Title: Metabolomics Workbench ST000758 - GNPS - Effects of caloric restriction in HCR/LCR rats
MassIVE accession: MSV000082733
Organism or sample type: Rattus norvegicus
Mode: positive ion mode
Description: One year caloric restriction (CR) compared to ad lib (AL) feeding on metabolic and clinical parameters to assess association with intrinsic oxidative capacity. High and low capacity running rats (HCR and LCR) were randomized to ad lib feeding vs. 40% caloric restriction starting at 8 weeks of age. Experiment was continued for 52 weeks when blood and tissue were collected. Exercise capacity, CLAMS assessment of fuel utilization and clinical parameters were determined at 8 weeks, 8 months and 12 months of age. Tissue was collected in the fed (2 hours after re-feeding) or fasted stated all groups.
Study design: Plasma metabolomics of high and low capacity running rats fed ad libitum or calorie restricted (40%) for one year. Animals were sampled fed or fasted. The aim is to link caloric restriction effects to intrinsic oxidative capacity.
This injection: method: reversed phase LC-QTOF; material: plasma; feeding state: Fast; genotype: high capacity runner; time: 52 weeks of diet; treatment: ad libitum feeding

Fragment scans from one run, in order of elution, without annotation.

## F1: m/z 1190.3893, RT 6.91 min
808.5781 100
786.5997 80
1190.3812 56
810.6017 18
787.6037 16
809.5894 9
811.6019 7
749.5068 6
184.0727 6
812.6118 4
749.5868 3

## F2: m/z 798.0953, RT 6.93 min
786.6005 100
787.6028 90
184.0732 39
798.0912 31
749.5076 14
625.5167 14
750.5110 11
502.3315 8
788.6100 8
626.5222 7
789.6019 6
790.6118 4
608.5678 4
503.3427 4
369.3512 3

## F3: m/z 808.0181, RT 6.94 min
787.6043 100
786.6006 92
184.0736 44
788.6071 30
185.0759 4
749.5077 3

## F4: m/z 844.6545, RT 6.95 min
786.6006 100
844.6528 19
184.0733 10

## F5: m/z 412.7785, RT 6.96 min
319.1953 100
412.7823 20
337.2052 16
323.2264 7

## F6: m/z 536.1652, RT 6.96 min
536.1661 100
281.0502 57
503.1055 28
519.1400 23
415.0369 21
299.0620 14
341.0145 10
326.9685 9
147.0644 7
221.0844 7
149.0446 4
223.0629 4
344.9753 4
359.0255 2
73.0472 2

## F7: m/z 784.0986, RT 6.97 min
184.0735 100
369.3532 38
185.0781 10
749.5399 9
784.0887 7
161.1318 7
383.3703 5
763.6005 4
381.1931 3

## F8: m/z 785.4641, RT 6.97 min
184.0729 100
369.3548 48
370.3565 43
185.0767 13
760.5770 12
761.5984 10
383.3728 10
768.5502 9
750.5259 8
783.5647 8
750.5526 8
364.2044 8
750.5861 6
732.5453 5
762.5777 4
785.4583 4
782.5727 4

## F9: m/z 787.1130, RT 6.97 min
184.0736 100
185.0761 7
125.0003 6
784.0728 5

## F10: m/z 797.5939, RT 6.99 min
786.5975 100
184.0732 40
749.5079 14
787.6063 10
625.5133 9
788.6079 7
789.6134 7
790.6111 5
502.3274 4
603.5357 3

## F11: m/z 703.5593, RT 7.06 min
703.5680 100
369.3510 54
184.0726 15
370.3563 5
685.5593 4
686.4368 3
317.2123 3
367.3341 3
299.1990 3
243.2060 2
371.3604 2
603.4767 2
287.2723 2
147.1172 2
385.3441 2
319.2188 2
601.3895 2

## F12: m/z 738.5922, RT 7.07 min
369.3516 100
738.6025 51
367.3356 29
685.5534 25
703.5630 15
370.3543 12
720.5677 11
317.2096 6
603.4797 4
721.5646 4
371.3579 3
667.5460 3

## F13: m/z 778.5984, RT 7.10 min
778.5958 100
369.3515 20
743.5778 13
761.5868 3
720.5790 3
720.5981 3
184.0739 2
725.5535 2
505.3528 1
479.3376 1
487.3438 1
357.2034 1
375.2122 1
577.5052 1
339.1918 1
161.1324 1
507.3505 1
243.2109 1
761.5575 1
223.0934 1
549.4801 1
59.0643 1
742.5880 1
576.5212 1
367.3380 1
637.5384 1
599.5082 1
219.1770 1

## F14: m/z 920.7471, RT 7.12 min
867.7050 100
920.7501 83
885.7174 27
767.6177 26
753.6013 25
849.6953 21
785.6284 17
611.4647 16
629.4797 8
743.5844 6
534.5237 6
467.3736 5
529.3878 4
573.4879 4
589.4873 4
902.7455 4
902.8700 3
727.5851 3

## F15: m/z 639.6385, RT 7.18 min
639.6388 100
88.1124 45
622.3125 43
534.5209 26
622.4090 17
264.2692 10
552.5364 9
566.2541 7
509.1694 6
566.3322 5
510.1956 5
510.2966 5
552.5192 3
516.5204 3
509.2724 3
622.4288 2
510.1738 2
271.2044 2
336.1684 2

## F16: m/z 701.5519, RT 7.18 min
701.5507 100
369.3538 39
333.2070 14
683.5306 3
371.3598 3
506.3755 3
387.2755 2
381.3216 2
368.3510 2
367.3325 2
192.1920 2
315.2005 2
683.5472 2
384.3301 2
372.1162 2
370.4166 2
334.2384 1

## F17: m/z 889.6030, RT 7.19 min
799.5088 100
889.6060 95
219.1727 57
686.3748 40
743.4486 27
524.2775 21
184.0765 19
742.4507 19
581.3361 14
802.6350 14
362.1718 13
363.1794 10
648.3510 9
812.6163 9
525.2874 8
307.1220 8
564.3307 7
742.4283 6
836.6730 5
763.5983 5
743.4753 5
580.3315 5
687.3763 5
217.1602 5
337.1501 4
787.5916 4
744.4595 4
346.1867 3

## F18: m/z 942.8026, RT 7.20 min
534.5222 100
552.5345 62
907.7006 28
889.6763 14
264.2693 11
613.4824 9
889.7039 6
925.6968 6
516.5085 6
924.6803 5
784.5795 5
871.6824 4
825.6241 4
629.4760 4
627.4587 3
597.4943 3
907.7618 3

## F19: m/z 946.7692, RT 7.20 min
946.7622 100
893.7178 86
911.7306 24
793.6328 20
779.6132 20
875.7103 17
811.6455 12
611.4700 10
769.5960 4
615.5007 4
529.3854 3
629.4741 3
493.3934 3
599.4943 3

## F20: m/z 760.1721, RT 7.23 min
184.0732 100
185.0764 5
124.9995 3
742.6379 3

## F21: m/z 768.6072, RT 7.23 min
768.5978 100
369.3511 53
733.5436 20
347.1853 6
383.3669 6
579.5316 5
751.5505 5
715.5323 3
329.1754 3
365.1942 2
383.2029 2
184.0739 2

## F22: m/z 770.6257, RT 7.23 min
369.3525 100
770.6146 75
762.6022 13
753.5688 10
703.5677 10
184.0733 7
335.2213 6
685.5547 5
317.2108 5
617.4937 5
385.2231 4
525.4291 3
603.4786 3

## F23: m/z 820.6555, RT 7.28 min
762.6003 100
184.0731 16

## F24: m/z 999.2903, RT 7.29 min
999.2890 100
964.2508 10
355.0695 9
371.1002 9
429.0870 7
372.1029 7
430.0906 7
445.1203 7
356.0701 6
446.1199 5
504.1096 3
281.0502 3
503.1042 3
341.0206 3
946.7145 2
342.0166 1
299.0621 1
519.1408 1
282.0547 1
359.0284 1
948.2416 1
221.0844 1
945.7768 1
360.0323 1
575.5029 1
948.1940 1
594.1583 1
297.0858 1

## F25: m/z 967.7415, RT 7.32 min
932.7045 100
914.7064 51
606.4827 25
949.7173 23
914.6706 20
590.4885 16
950.7045 14
675.4649 14
950.7333 12
579.5312 11
605.4813 11
896.6633 10
293.2148 10
949.6822 9
832.6010 9
768.6223 9
573.4893 9
931.6695 8
850.6128 8
629.4679 8
720.5602 7
658.4600 7
574.4946 7
467.3623 6
676.4648 6
294.2149 6
806.6402 6
576.5170 6

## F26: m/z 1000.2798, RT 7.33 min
1000.2902 100
355.0720 10
371.1050 9
965.2485 8
429.0901 7
575.5057 7
431.0885 7
947.7234 7
445.1216 6
965.7263 5
281.0535 5
372.1042 4
521.1415 4
929.6902 4
373.1070 4
430.0830 4
997.1163 3
965.6959 3
446.1135 3
341.0113 2
357.0695 2
446.1337 2
223.0675 2
447.1165 2
342.0224 2
709.4652 2
356.0746 2
601.4971 2

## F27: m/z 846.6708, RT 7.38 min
788.6104 100
184.0732 15
575.5019 6
828.6624 5

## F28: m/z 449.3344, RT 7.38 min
59.0638 100

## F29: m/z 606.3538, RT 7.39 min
279.1159 100
336.1820 95
280.1193 86
335.1787 73
272.2104 42
550.2574 40
223.0530 34
271.2072 31
494.1960 20
224.0569 18
215.1439 15
297.1251 15
604.3801 14
298.1292 13
216.1478 11
241.0638 10
343.0872 10
344.0903 9
243.1738 7
493.1905 7
57.0729 7
213.1640 7
361.0992 7
244.1776 6
214.1684 6
159.0811 6
438.1313 6
362.1035 6

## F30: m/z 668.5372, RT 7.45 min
549.4901 100
369.3518 50
370.3580 36
395.2776 19
423.3144 19
369.2583 15
367.3354 9
571.4508 6
300.1932 6
397.2914 5
161.1295 5
423.3004 4

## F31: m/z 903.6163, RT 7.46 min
850.6973 100
799.5176 22
219.1744 19
868.7043 10
816.6307 9
743.4567 8
564.3416 7
362.1679 4
686.3802 4
768.6245 4
782.5082 4
850.7600 4
217.1565 3
594.4493 3

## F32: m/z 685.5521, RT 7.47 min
383.3311 100
685.5541 71
369.3515 40
667.5469 8
317.2086 5

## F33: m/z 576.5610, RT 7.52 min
576.5524 100
195.1225 24
133.0862 6
377.3210 5
369.3508 3
177.1174 3
541.4964 3
89.0617 2
207.1024 1
151.0932 1
233.1548 1
209.1120 1
574.7197 1
215.1730 1
195.1495 1
363.3104 1

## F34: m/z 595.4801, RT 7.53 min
518.4793 100
535.4091 96
578.4849 59
370.3397 9
370.3587 9
157.1217 6
109.1003 5

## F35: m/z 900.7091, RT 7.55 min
900.7180 100
865.6914 49
611.4647 15
847.6757 14
587.4697 7
571.4728 6
589.4851 4
277.2155 3
573.4969 3
840.6539 3
350.3386 3
813.6655 3
609.4297 3
813.6068 3
577.5168 2
883.6865 2
601.5245 2
883.6400 2
585.4575 2
599.5021 2
799.6405 2

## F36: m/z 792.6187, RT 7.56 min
792.6196 100
599.5045 14
757.5990 12
577.5175 7
435.3074 6
369.3542 6
519.3642 6
774.6271 5
732.5599 4
575.4965 4
495.3597 3
575.5238 3
501.3633 3
547.3879 3
477.3534 2
184.0721 2
734.5533 2
734.5786 2
607.5547 2
784.5976 2
603.5195 2
88.1146 1
774.6059 1
370.3600 1
521.3759 1
715.5636 1
185.0711 1
774.5753 1

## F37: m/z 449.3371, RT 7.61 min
59.0629 100
419.3095 62
449.3320 60
410.3126 11
162.9504 6
262.2554 4
162.9447 4

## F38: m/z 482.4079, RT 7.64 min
482.4064 100
283.1760 51
465.3903 41
465.4707 9
133.0886 8
465.3017 7
177.1112 6
239.1498 4
89.0633 2
88.1155 2

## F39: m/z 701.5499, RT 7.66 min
701.5462 100
383.3316 57
369.3496 28
495.2568 5
333.2064 5
315.1964 5
439.2041 4
551.3276 3
683.5446 3
683.5820 3
367.3338 2
684.5604 2
135.1148 2
147.1190 2

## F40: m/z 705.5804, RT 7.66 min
705.5872 100
369.3502 60
370.3560 20
337.2435 20
688.5778 11
385.3508 9
371.3578 8
669.5613 7
303.2324 7
301.2160 4
315.1605 4
335.2267 4
313.2759 3
319.2225 3
687.5322 3
147.1175 2
393.2944 2
367.3460 2
687.5605 2
383.3349 2

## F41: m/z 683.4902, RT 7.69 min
666.4608 100
610.3987 23
683.4916 14
554.3341 13
553.3330 9
497.2714 9
609.3979 9
498.2757 8
369.3499 6
665.4547 4
496.2732 3

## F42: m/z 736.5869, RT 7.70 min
369.3517 100
736.5819 100
575.5008 27
719.5579 15
463.3045 12
701.5512 10
351.2162 9
333.2065 8
439.3062 8
315.1971 4

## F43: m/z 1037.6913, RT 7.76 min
1037.6982 100
946.5977 21
728.4283 11
834.4679 7
219.1740 6
381.2441 5
890.5266 5
933.6417 4
778.4067 4
672.3555 3
1002.6508 3
1020.7247 2
918.6078 2
564.3342 1
217.1575 1
672.3850 1
1002.6988 1
740.4413 1
759.5566 1
184.0734 1
722.3533 1
616.3000 1
743.5674 1
928.5575 1
835.6734 1
626.5258 1
383.2526 1
577.5186 1

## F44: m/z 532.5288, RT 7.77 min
515.4125 100
532.5284 73
329.2137 41
151.0954 40
143.0161 30
89.0598 7
161.0236 5
333.2996 5
133.0849 3
55.0202 3
115.0213 3

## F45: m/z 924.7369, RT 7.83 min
889.6867 100
907.7002 84
871.6765 40
547.4698 31
589.4849 23
627.4604 20
613.4864 17
277.2188 14
635.4512 9
633.4507 9
573.4901 8
609.4509 8
613.4658 7
615.5104 6
369.3527 6
595.4791 6
866.7317 6
597.4811 6
651.4746 5
906.7236 5
599.4971 5
575.5018 4
661.4810 4
587.4556 4
791.5966 4
611.4599 4
921.7067 4
579.5304 4

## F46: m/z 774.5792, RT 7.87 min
369.3509 100
757.5974 81
501.3564 61
477.3586 38
184.0733 26
575.5037 20
721.5368 16
475.3430 14
503.3689 10
608.4012 9
739.5898 6
335.2232 5
515.3706 5
337.2762 5
371.1932 4
313.2729 4
161.1316 4
353.1857 3
317.2141 3
714.5483 3
601.5107 3
739.5445 3

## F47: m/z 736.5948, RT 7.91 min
736.6011 100
369.3518 83
463.3408 31
575.5027 23
439.3425 17
701.5513 13
719.5625 8
333.2079 5
351.2143 5
315.1962 3
367.3370 3

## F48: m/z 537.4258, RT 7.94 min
369.3535 100
281.0513 14
327.9591 10
463.4906 10
264.2726 9
161.1338 9
147.1153 8
282.0498 8
229.1938 7
341.0169 5
219.2082 4
81.0686 4
121.1038 3

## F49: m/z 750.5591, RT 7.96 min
369.3506 100
750.5620 90
477.3584 89
575.5029 65
453.3564 54
733.5883 22
383.3666 21
451.3423 19
727.5580 15
479.3642 13
603.5391 12
609.5726 11
479.3826 9
491.3728 8
359.2238 8
88.1131 7
715.5656 7
465.3470 6
549.4901 6
732.6080 6
161.1360 5
257.2243 5
561.4995 5
370.3648 5
748.2426 4
505.3984 4
697.5852 4
690.5504 4

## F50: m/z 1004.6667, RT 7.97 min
550.3245 100
951.7349 42
986.6640 36
577.5179 23
768.4895 21
494.2712 19
969.7286 12
603.5376 12
937.7363 11
951.7711 11
522.3381 11
219.1770 10
811.6229 9
1001.5519 9
986.7519 8
579.5354 8
768.5181 8
969.7593 8
695.5035 7
948.5880 7
365.2496 7
987.7064 7
930.5914 7
933.6962 6
578.5244 6
987.7738 6
577.5393 6
391.2849 5

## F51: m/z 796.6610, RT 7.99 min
463.3438 100
575.5061 47
761.6268 44
439.3416 33
369.3531 17
523.4017 11
719.5804 10
465.3487 10
778.6330 9
397.3800 9
701.5769 8
505.3651 8
778.6687 8
497.3778 7
577.5137 7
703.6077 6
778.6149 5
736.5858 5
703.5621 4
495.3814 4
333.2003 4
778.5854 4
719.6147 4
59.0622 4
603.5359 3
397.3962 3
794.0731 3
779.6282 3
